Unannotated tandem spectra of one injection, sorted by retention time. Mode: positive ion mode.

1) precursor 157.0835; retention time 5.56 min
ProductMz: 157.0827, 139.0796, 80.5169
Height: 1.00, 0.30, 0.32

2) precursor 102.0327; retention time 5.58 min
ProductMz: 97.1309, 97.0525, 97.0270, 79.0307
Height: 0.08, 0.67, 1.00, 0.42

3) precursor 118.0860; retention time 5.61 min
ProductMz: 118.0857, 117.7116, 116.9773
Height: 1.00, 0.34, 0.18

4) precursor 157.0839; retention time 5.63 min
ProductMz: 157.0825, 137.9704, 130.1271, 125.0502
Height: 1.00, 0.23, 0.21, 0.22

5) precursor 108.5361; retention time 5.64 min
ProductMz: 98.5119, 97.5171, 96.0094, 87.5051, 87.0037, 86.5093
Height: 1.00, 0.25, 0.20, 0.24, 0.22, 0.24

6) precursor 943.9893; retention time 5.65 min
ProductMz: 943.9871, 884.2191, 815.5618, 798.0403, 790.0129, 746.3948, 624.2277, 596.1841, 579.1056, 569.1218, 564.0349, 543.1233, 437.1902, 428.1427, 404.8490, 339.2504, 302.8607, 251.1463
Height: 1.00, 0.17, 0.12, 0.13, 0.12, 0.15, 0.11, 0.16, 0.13, 0.12, 0.14, 0.12, 0.11, 0.16, 0.14, 0.12, 0.12, 0.14

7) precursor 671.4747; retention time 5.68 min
ProductMz: 671.4793, 523.2208, 469.7440, 431.1841, 395.1968, 392.2647, 391.2352, 391.1945, 374.2305, 373.2260, 358.2383, 356.2186, 355.2511, 355.2118, 337.2071, 335.1948, 319.1952, 106.0350
Height: 0.30, 0.07, 0.08, 0.07, 0.07, 0.11, 0.24, 0.07, 0.11, 1.00, 0.07, 0.09, 0.08, 0.25, 0.20, 0.06, 0.07, 0.08

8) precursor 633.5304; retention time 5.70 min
ProductMz: 588.1780, 540.3011, 491.5783, 461.2600, 459.0638, 456.0403, 448.1740, 377.2128, 361.2433, 359.1758, 351.1322, 344.8907, 318.9524, 314.2162, 281.2440, 182.7949, 179.1471, 127.0814
Height: 0.31, 0.30, 0.30, 0.39, 0.43, 0.28, 0.27, 0.33, 0.28, 0.36, 0.30, 0.29, 0.40, 0.33, 1.00, 0.42, 0.42, 0.34

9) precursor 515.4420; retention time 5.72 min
ProductMz: 515.4407, 493.8421, 441.3838, 414.3645, 322.2843, 321.2715, 315.1861, 297.0971, 281.1404, 267.9718, 250.0702, 245.2305, 226.8594, 217.1913, 173.0743, 134.1145, 116.1089, 98.0972
Height: 1.00, 0.15, 0.16, 0.15, 0.18, 0.15, 0.12, 0.14, 0.15, 0.20, 0.17, 0.13, 0.16, 0.14, 0.14, 0.18, 0.27, 0.13

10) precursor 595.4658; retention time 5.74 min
ProductMz: 595.4675, 537.4127, 511.3210, 498.2079, 434.7086, 416.2648, 313.2305, 303.0479, 298.2132, 297.2133, 275.2333, 253.1830, 217.1914, 214.8685, 161.1317, 160.1591, 160.1350, 142.1181
Height: 1.00, 0.04, 0.04, 0.04, 0.04, 0.04, 0.04, 0.04, 0.04, 0.11, 0.21, 0.04, 0.06, 0.06, 0.04, 0.04, 0.20, 0.05

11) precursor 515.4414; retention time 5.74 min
ProductMz: 515.4421, 513.4404, 440.3712, 414.3531, 398.9432, 396.0974, 368.2256, 363.2149, 334.9730, 313.1812, 288.9372, 283.1508, 245.2244, 227.1620, 160.1289, 157.0869, 116.1028, 97.9929
Height: 1.00, 0.12, 0.27, 0.14, 0.22, 0.14, 0.16, 0.13, 0.16, 0.13, 0.13, 0.14, 0.15, 0.17, 0.13, 0.17, 0.18, 0.20

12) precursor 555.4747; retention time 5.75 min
ProductMz: 555.4750, 514.1930, 479.2320, 469.9597, 452.1941, 437.1949, 423.3585, 422.3595, 335.2869, 322.2807, 321.2794, 261.1333, 215.9451, 175.1572, 161.1367, 160.1328, 133.0921, 102.0908
Height: 0.70, 0.11, 0.12, 0.11, 0.11, 0.11, 0.16, 0.11, 0.17, 0.19, 0.19, 0.12, 0.11, 0.11, 0.12, 1.00, 0.13, 0.12

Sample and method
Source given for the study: Homo sapiens
Instrument: maXis
Study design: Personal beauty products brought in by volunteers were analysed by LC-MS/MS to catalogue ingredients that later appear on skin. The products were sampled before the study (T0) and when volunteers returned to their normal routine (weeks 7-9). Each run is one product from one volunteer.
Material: personal beauty product
Method: UPLC-Q-TOF maXis positive mode
Project: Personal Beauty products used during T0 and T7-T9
